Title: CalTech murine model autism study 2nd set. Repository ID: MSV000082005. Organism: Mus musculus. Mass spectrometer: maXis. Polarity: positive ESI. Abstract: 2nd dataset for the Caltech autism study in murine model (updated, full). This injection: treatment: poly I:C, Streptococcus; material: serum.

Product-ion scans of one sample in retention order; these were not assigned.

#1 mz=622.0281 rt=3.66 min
m=622.0258 i=100
m=540.0086 i=13
m=544.3374 i=11
m=348.9589 i=8
m=603.6160 i=7
m=140.0070 i=6
m=337.1598 i=6
m=348.8435 i=6
m=536.9356 i=6
m=403.4289 i=6
m=280.9030 i=5
m=413.9926 i=5
m=507.4386 i=5
m=216.1326 i=5
m=318.9382 i=5
m=345.0268 i=5
m=352.9479 i=5
m=477.7008 i=5
m=522.9899 i=5
m=272.0027 i=5
m=363.2716 i=5
m=532.9644 i=5
m=578.0151 i=5
m=228.9967 i=5
m=309.2004 i=5
m=366.4062 i=5
m=405.9381 i=5
m=526.3774 i=5
m=332.9539 i=4
m=448.5228 i=4
m=555.0016 i=4
m=591.1660 i=4
m=595.8779 i=4
m=586.9712 i=4
m=601.5475 i=4
m=208.9633 i=4

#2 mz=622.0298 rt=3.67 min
m=622.0250 i=100
m=245.9405 i=17
m=331.9578 i=8
m=455.9832 i=7
m=246.9253 i=7
m=346.1630 i=7
m=444.9273 i=7
m=537.8943 i=7
m=353.9227 i=6
m=336.8481 i=6
m=253.0808 i=6
m=256.9690 i=6
m=407.9180 i=6
m=323.9141 i=6
m=454.2576 i=6
m=557.9366 i=6
m=561.4805 i=6
m=316.9778 i=5
m=379.3752 i=5
m=507.3140 i=5
m=288.1520 i=5
m=295.0323 i=5
m=412.0068 i=5
m=446.7814 i=5
m=457.1585 i=5
m=476.3921 i=5
m=204.9720 i=5
m=501.1586 i=5
m=567.9359 i=5
m=568.6100 i=5
m=234.8332 i=5
m=244.9192 i=5
m=343.1311 i=5
m=361.1373 i=5
m=478.8634 i=5
m=527.3192 i=5

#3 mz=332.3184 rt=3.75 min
m=332.3202 i=100
m=284.2949 i=12
m=150.0584 i=9
m=118.1554 i=9
m=283.9323 i=9
m=281.8938 i=8
m=149.0266 i=8
m=314.3026 i=8
m=307.9719 i=8
m=246.8420 i=7
m=304.9359 i=7
m=253.2717 i=7
m=261.9895 i=7
m=292.9635 i=7
m=118.0854 i=6
m=149.0488 i=6
m=251.1039 i=6
m=302.8968 i=6
m=327.1451 i=6
m=253.8316 i=5
m=181.0995 i=5
m=187.0291 i=5
m=87.0233 i=4
m=285.2948 i=4
m=315.3155 i=4
m=284.1267 i=4
m=302.9382 i=4
m=201.0705 i=4

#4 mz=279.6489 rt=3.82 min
m=184.0737 i=100
m=216.9784 i=37
m=204.9779 i=35
m=149.0211 i=34
m=104.1092 i=34
m=125.0005 i=33
m=229.0029 i=31
m=180.9616 i=30
m=198.9747 i=30
m=240.1019 i=22
m=262.9179 i=22
m=232.8850 i=21
m=81.0733 i=19
m=136.9323 i=18
m=167.0479 i=17
m=239.0262 i=17
m=86.0956 i=17
m=118.9208 i=15
m=172.9395 i=15
m=240.0734 i=15
m=258.9126 i=15
m=179.1765 i=14
m=278.0703 i=14
m=98.9874 i=13
m=159.9739 i=13
m=236.0392 i=13
m=250.1097 i=13
m=261.0280 i=13
m=192.9628 i=12
m=233.9314 i=12

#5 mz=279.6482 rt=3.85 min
m=184.0731 i=100
m=240.0993 i=55
m=104.1078 i=31
m=198.9675 i=26
m=258.0475 i=23
m=241.1037 i=22
m=216.9856 i=22
m=228.9728 i=21
m=180.9561 i=18
m=259.0468 i=18
m=245.2266 i=17
m=192.9871 i=17
m=167.0190 i=16
m=167.0363 i=16
m=109.1050 i=15
m=240.0291 i=15
m=133.0707 i=15
m=154.9481 i=15
m=167.1458 i=15
m=190.9581 i=15
m=271.1420 i=15
m=272.7224 i=15
m=138.1388 i=14
m=178.0499 i=14
m=222.9340 i=14
m=172.9515 i=13
m=236.0654 i=12
m=181.0272 i=12
m=181.1187 i=11

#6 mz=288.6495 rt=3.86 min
m=184.0718 i=100
m=240.1000 i=63
m=258.0048 i=50
m=247.1026 i=49
m=214.9444 i=47
m=104.1059 i=41
m=121.0740 i=36
m=256.0054 i=36
m=79.0532 i=35
m=164.0140 i=35
m=124.9987 i=34
m=263.2354 i=33
m=212.9153 i=32
m=274.0137 i=32
m=241.1042 i=31
m=279.1267 i=28
m=137.0010 i=27
m=266.9949 i=27
m=155.9781 i=25
m=145.0148 i=25
m=100.9800 i=24
m=107.0846 i=24
m=260.1301 i=24
m=267.9800 i=24
m=271.1841 i=24
m=278.1165 i=24
m=157.0278 i=23
m=253.0464 i=23
m=158.0154 i=22
m=216.9725 i=22
m=284.9591 i=22

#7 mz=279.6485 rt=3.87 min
m=184.0756 i=100
m=216.9778 i=74
m=133.0672 i=53
m=263.2375 i=53
m=124.9980 i=52
m=198.9693 i=45
m=205.0481 i=42
m=210.9217 i=41
m=155.9770 i=38
m=172.9610 i=35
m=109.1087 i=34
m=228.9800 i=33
m=235.0853 i=33
m=273.0048 i=31
m=158.0403 i=29
m=206.9682 i=28
m=255.9308 i=28
m=169.9346 i=27
m=217.2036 i=26
m=273.8685 i=26
m=184.0546 i=25
m=212.9958 i=25
m=231.9472 i=25
m=92.0593 i=24
m=95.0862 i=24
m=98.9773 i=24
m=165.0900 i=24
m=149.0082 i=22
m=236.9923 i=22
m=105.1106 i=21
m=131.0045 i=21
m=179.1543 i=20
m=192.9938 i=20
m=205.0764 i=20
m=219.1759 i=20
m=210.0912 i=19

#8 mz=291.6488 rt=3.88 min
m=136.9302 i=100
m=184.0728 i=94
m=240.1000 i=55
m=259.1015 i=42
m=192.9663 i=40
m=288.9499 i=39
m=133.0849 i=38
m=83.0840 i=33
m=258.0419 i=32
m=162.9495 i=31
m=194.9279 i=31
m=262.0944 i=31
m=105.0636 i=30
m=221.9715 i=30
m=255.1268 i=30
m=183.0543 i=29
m=272.9394 i=29
m=171.0214 i=27
m=227.9944 i=27
m=229.9339 i=27
m=124.9999 i=26
m=84.9603 i=25
m=135.9268 i=25
m=255.0054 i=25
m=257.9164 i=25
m=118.0692 i=24
m=202.0548 i=24
m=85.0972 i=23
m=234.9315 i=23
m=251.0901 i=23
m=104.1062 i=21
m=180.9504 i=21
m=230.8405 i=21
m=271.0005 i=20

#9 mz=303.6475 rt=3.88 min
m=184.0727 i=100
m=91.0516 i=53
m=240.0948 i=45
m=256.0005 i=42
m=289.1443 i=41
m=298.0780 i=40
m=113.0534 i=39
m=211.9521 i=36
m=299.9301 i=36
m=86.0947 i=35
m=216.9867 i=34
m=171.0483 i=33
m=278.9218 i=31
m=264.9500 i=30
m=297.0147 i=30
m=107.0524 i=29
m=112.9884 i=29
m=188.9257 i=29
m=302.0793 i=28
m=143.9594 i=25
m=184.0243 i=25
m=214.8628 i=25
m=229.9268 i=24
m=265.0540 i=23
m=274.9243 i=23
m=286.2266 i=22
m=104.1033 i=20
m=230.9510 i=20
m=198.9675 i=18
m=237.8911 i=18
m=256.8900 i=18

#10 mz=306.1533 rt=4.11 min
m=297.1664 i=100
m=184.0727 i=99
m=256.0257 i=89
m=254.9899 i=52
m=277.1610 i=46
m=293.1508 i=45
m=263.2367 i=43
m=282.2086 i=42
m=247.1211 i=39
m=86.0994 i=38
m=241.1054 i=36
m=296.1463 i=36
m=141.0355 i=35
m=228.9781 i=35
m=258.0261 i=34
m=118.9268 i=32
m=180.9545 i=32
m=192.9102 i=32
m=277.9063 i=32
m=261.9065 i=28
m=274.8212 i=28
m=286.1661 i=27
m=296.0545 i=27
m=190.9551 i=26
m=224.1076 i=26
m=240.2205 i=25
m=224.0001 i=24
m=228.8935 i=23
m=238.9194 i=23
m=243.9260 i=23
m=304.1664 i=23

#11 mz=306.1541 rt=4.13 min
m=184.0747 i=100
m=104.1074 i=72
m=265.9657 i=57
m=268.1642 i=53
m=125.0047 i=47
m=136.9293 i=47
m=274.0276 i=47
m=277.1632 i=44
m=239.2554 i=42
m=285.0131 i=41
m=180.1103 i=38
m=297.1676 i=38
m=104.0890 i=37
m=277.3007 i=37
m=185.8957 i=35
m=196.1194 i=35
m=164.9071 i=34
m=195.0457 i=34
m=201.0228 i=34
m=223.9951 i=34
m=198.9693 i=33
m=241.9240 i=32
m=176.9680 i=29
m=269.9489 i=29
m=272.8813 i=29
m=181.0231 i=28
m=255.0171 i=28
m=292.9220 i=28
m=293.1511 i=27
m=296.0535 i=27
m=95.0874 i=25
m=234.9515 i=25
m=300.0230 i=25
m=254.1577 i=24

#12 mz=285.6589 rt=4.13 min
m=184.0767 i=100
m=136.9335 i=82
m=267.8491 i=82
m=244.0156 i=78
m=216.9737 i=58
m=210.8840 i=53
m=240.1058 i=53
m=157.1302 i=52
m=172.9451 i=52
m=148.0089 i=50
m=181.9625 i=50
m=249.0309 i=50
m=268.2747 i=50
m=225.8857 i=48
m=263.8895 i=48
m=112.9911 i=47
m=109.1007 i=45
m=277.1531 i=43
m=282.0630 i=43
m=115.0550 i=42
m=268.1102 i=42
m=93.0709 i=40
m=195.1014 i=40
m=209.1840 i=40
m=86.0991 i=38
m=243.1482 i=38
m=266.2658 i=38
m=229.9102 i=35
m=180.9590 i=33
m=273.0073 i=33
m=251.9153 i=32
m=256.0286 i=30
m=116.9702 i=28
m=149.0129 i=28
m=279.9152 i=28
m=167.0446 i=27

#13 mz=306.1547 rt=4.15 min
m=277.1562 i=100
m=304.1778 i=90
m=184.0771 i=83
m=261.9336 i=75
m=299.9224 i=58
m=198.9710 i=54
m=261.8784 i=54
m=199.9436 i=52
m=287.1305 i=52
m=195.0691 i=50
m=222.1392 i=50
m=293.1503 i=50
m=133.0865 i=48
m=155.9702 i=48
m=295.1218 i=48
m=112.9910 i=46
m=113.0644 i=44
m=125.0023 i=44
m=167.0461 i=44
m=276.0260 i=44
m=106.0714 i=42
m=172.9524 i=42
m=249.1824 i=42
m=256.0229 i=42
m=296.0622 i=42
m=112.9644 i=40
m=166.8344 i=40
m=295.1479 i=40
m=118.9226 i=37
m=246.9006 i=37
m=203.0411 i=35
m=231.9369 i=35
m=276.7986 i=35
m=159.0512 i=33
m=270.9545 i=33
m=166.9231 i=31

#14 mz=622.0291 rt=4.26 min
m=622.0272 i=100
m=619.3731 i=29
m=450.7177 i=13
m=552.7461 i=13
m=558.0159 i=13
m=475.9931 i=13
m=184.0757 i=12
m=351.8863 i=12
m=452.5142 i=12
m=547.0976 i=12
m=277.8269 i=11
m=199.0978 i=10
m=269.7036 i=10
m=418.2251 i=10
m=573.3556 i=10
m=579.9470 i=9
m=212.9114 i=9
m=317.8556 i=9
m=373.9131 i=9
m=533.7510 i=9
m=284.8853 i=9
m=454.4942 i=9
m=504.8472 i=9
m=288.9041 i=8
m=292.9319 i=8
m=283.0159 i=8
m=289.9331 i=8
m=531.2863 i=8
m=595.8896 i=8
m=227.9295 i=8
m=228.9139 i=8
m=237.0061 i=8
m=490.9197 i=8
m=493.1343 i=8
m=508.8658 i=8
m=274.8998 i=7

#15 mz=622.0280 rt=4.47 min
m=622.0325 i=100
m=619.3716 i=14
m=579.7474 i=12
m=214.9906 i=11
m=483.8739 i=10
m=274.9344 i=10
m=564.3615 i=9
m=568.9413 i=9
m=558.8356 i=9
m=263.9174 i=9
m=284.3044 i=9
m=332.9601 i=8
m=229.9247 i=8
m=368.8946 i=8
m=290.0079 i=8
m=540.8205 i=8
m=592.8784 i=7
m=365.7751 i=7
m=400.8826 i=7
m=554.1185 i=7
m=153.0654 i=7
m=348.7526 i=7
m=589.0044 i=7
m=77.0037 i=7
m=604.4875 i=7
m=115.9663 i=6
m=159.1166 i=6
m=212.9173 i=6
m=247.9304 i=6
m=501.3976 i=6
m=558.0261 i=6
m=139.0093 i=6
m=156.9632 i=6
m=349.9593 i=6
m=383.7208 i=6
m=539.5523 i=6

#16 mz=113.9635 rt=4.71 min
m=90.9583 i=100
m=113.9669 i=71

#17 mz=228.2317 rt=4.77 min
m=228.2319 i=100
m=163.9427 i=14
m=143.9940 i=14
m=204.0089 i=13
m=186.9643 i=12
m=159.9406 i=11
m=204.9908 i=10
m=131.9712 i=10
m=204.9732 i=10
m=162.9996 i=9
m=186.9290 i=9
m=99.1182 i=8
m=187.9888 i=8
m=181.1602 i=8
m=187.9566 i=8
m=165.9629 i=7
m=222.1381 i=7
m=159.9669 i=7
m=121.9695 i=7
m=176.9347 i=7
m=181.9556 i=7
m=119.9783 i=6
m=150.9810 i=6
m=185.9899 i=6

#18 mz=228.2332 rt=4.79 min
m=228.2321 i=100
m=186.9752 i=12
m=114.0354 i=7
m=186.9554 i=7
m=204.9611 i=7
m=221.9140 i=5
m=114.9698 i=5
m=204.1167 i=5
m=149.1132 i=4
m=121.9827 i=4
m=126.9685 i=4
m=159.9609 i=4
m=217.9382 i=4
m=163.9431 i=4
m=135.1582 i=3
m=163.0028 i=3
m=181.9516 i=3
m=181.9737 i=3
m=185.9874 i=3
m=186.1810 i=3
m=141.9807 i=3
m=143.0029 i=3
m=161.9572 i=3
m=119.0066 i=3
m=156.9595 i=3
m=219.1682 i=3
m=163.9644 i=2
m=205.9518 i=2

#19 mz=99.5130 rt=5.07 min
m=97.0118 i=100
m=87.0053 i=58
m=96.0035 i=34
m=96.0705 i=19

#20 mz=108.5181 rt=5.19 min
m=87.0053 i=100
m=98.0134 i=100
m=98.0782 i=26
m=96.0089 i=23

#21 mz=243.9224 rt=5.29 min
m=242.2475 i=100
m=242.2827 i=73
m=102.0931 i=14
m=210.8832 i=12
m=116.0963 i=6
m=206.9092 i=6
m=242.2136 i=6
m=116.9750 i=6
m=238.9147 i=6
m=228.8966 i=5
m=85.0992 i=5
m=157.8869 i=5
m=232.9010 i=5
m=118.0840 i=5
m=237.9270 i=5
m=241.3044 i=5
m=197.9906 i=5
m=212.8685 i=4
m=158.1560 i=4
m=241.2677 i=4

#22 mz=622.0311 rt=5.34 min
m=622.0320 i=100
m=396.4565 i=13
m=439.2971 i=10
m=586.6298 i=10
m=506.9438 i=9
m=596.7223 i=8
m=464.9947 i=8
m=527.1723 i=8
m=232.9224 i=8
m=419.5057 i=8
m=453.0114 i=8
m=260.9076 i=7
m=519.6846 i=7
m=204.9730 i=7
m=373.7980 i=7
m=377.3831 i=7
m=393.9747 i=7
m=479.0054 i=7
m=290.9280 i=7
m=302.7944 i=7
m=385.7682 i=7
m=476.9914 i=7
m=509.7007 i=7
m=519.7236 i=7
m=223.1524 i=7
m=289.9380 i=7
m=332.7867 i=7
m=539.0810 i=7
m=579.7742 i=7
m=156.9848 i=6
m=256.8781 i=6
m=312.9306 i=6
m=382.7411 i=6
m=415.9724 i=6
m=417.1299 i=6
m=513.0180 i=6

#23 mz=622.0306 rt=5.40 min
m=622.0283 i=100
m=287.9494 i=16
m=496.1189 i=15
m=310.8743 i=14
m=393.9677 i=14
m=424.7689 i=14
m=523.3129 i=12
m=223.8175 i=12
m=245.9312 i=12
m=585.7343 i=12
m=598.9865 i=12
m=619.3655 i=12
m=451.2814 i=11
m=482.7877 i=11
m=533.7465 i=11
m=540.0041 i=11
m=558.2654 i=11
m=569.0499 i=11
m=410.8054 i=11
m=192.9716 i=10
m=425.0466 i=10
m=504.8253 i=10
m=415.9702 i=9
m=289.9540 i=9
m=568.4624 i=9
m=136.9199 i=9
m=413.9851 i=9
m=477.9820 i=9
m=585.6976 i=9
m=345.8218 i=8
m=351.9677 i=8
m=353.0107 i=8
m=619.4617 i=8
m=90.9535 i=8
m=599.4855 i=8
m=270.9402 i=7

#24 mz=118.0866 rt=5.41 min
m=118.0872 i=100
m=76.9299 i=3

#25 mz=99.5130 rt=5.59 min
m=97.0093 i=100
m=98.0069 i=27
m=89.9458 i=20
m=87.0057 i=17
m=88.0663 i=14

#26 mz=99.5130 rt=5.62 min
m=97.0094 i=100
m=96.0104 i=59
m=87.0073 i=57
m=97.0352 i=52
m=79.0000 i=43
m=88.0040 i=39
m=87.0734 i=37
m=98.0066 i=35
m=97.1230 i=14

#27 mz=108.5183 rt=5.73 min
m=98.0141 i=100
m=87.0016 i=38
m=97.0119 i=37
m=90.9481 i=24
m=106.9779 i=22
m=91.0530 i=21
m=103.0161 i=19

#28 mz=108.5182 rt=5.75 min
m=106.0153 i=100
m=87.0058 i=83
m=98.0131 i=78
m=96.0104 i=32
m=99.9473 i=24
m=97.0106 i=12

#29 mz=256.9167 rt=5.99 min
m=233.8998 i=100
m=251.9074 i=28
m=115.9639 i=25
m=156.1423 i=25
m=245.2071 i=23
m=102.0905 i=17
m=174.9014 i=17
m=208.8654 i=16
m=252.9502 i=16
m=192.0146 i=16
m=234.9447 i=16
m=238.9459 i=16
m=113.0280 i=15
m=234.9027 i=15
m=235.8989 i=15
m=255.0946 i=15
m=215.1265 i=14
m=228.8972 i=14
m=234.8501 i=14
m=210.8841 i=14
m=139.9876 i=13
m=207.8771 i=13
m=239.2394 i=13
m=253.9093 i=12
m=229.8997 i=12
m=192.9064 i=11
m=194.9088 i=10

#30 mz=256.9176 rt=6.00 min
m=233.9020 i=100
m=232.8996 i=98
m=252.9094 i=94
m=243.8950 i=77
m=234.9006 i=65
m=251.9109 i=62
m=251.9454 i=60
m=115.9616 i=52
m=235.8912 i=52
m=77.0063 i=48
m=237.1698 i=48
m=151.0052 i=46
m=171.9950 i=44
m=210.8824 i=42
m=233.8565 i=42
m=236.9523 i=42
m=254.2489 i=42
m=200.8721 i=40
m=255.2397 i=35
